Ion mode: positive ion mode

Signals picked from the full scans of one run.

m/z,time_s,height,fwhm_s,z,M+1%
102.014,1114,8.1e0,9,-,-
131.969,1114,6.1e0,4,-,-
261.872,1114,9.1e0,6,-,-
140.956,1114,8.6e0,6,-,-
100.934,1115,2.1e1,5,-,-
146.939,1116,2.3e1,8,-,-
115.967,1116,1.3e1,6,-,-
163.946,1116,1.0e1,5,-,-
408.778,1117,2.0e1,5,-,-
304.893,1117,8.1e0,3,-,-
137.959,1118,1.2e1,4,-,-
142.963,1119,3.6e1,8,-,-
453.775,1119,1.7e1,5,-,-
111.028,1119,9.1e0,6,-,-
117.934,1119,4.8e1,9,-,-
114.971,1119,2.4e1,5,-,-
101.967,1119,1.0e1,4,-,-
235.874,1120,1.7e1,7,-,-
300.904,1120,5.1e0,6,-,-
246.867,1120,4.1e1,4,-,-
146.936,1122,2.8e1,6,-,-
101.963,1122,9.1e0,6,-,-
512.814,1122,7.1e0,3,-,-
135.947,1122,4.1e1,15,-,-
235.870,1122,1.3e1,4,-,-
139.025,1122,7.1e0,9,-,-
182.974,1123,2.4e1,6,-,-
163.940,1126,1.7e1,5,-,-
145.933,1126,4.6e1,9,-,-
186.962,1127,3.7e1,3,-,-
262.856,1127,1.3e1,4,-,-
184.979,1127,9.6e0,5,-,-
138.970,1127,6.8e0,6,-,-
142.964,1128,3.0e1,17,-,-
101.938,1128,6.1e0,7,-,-
263.867,1128,2.4e1,11,-,-
241.889,1128,1.6e1,7,-,-
154.970,1128,1.4e1,8,-,-
213.908,1129,6.1e0,5,-,-
182.964,1129,2.4e1,7,-,-
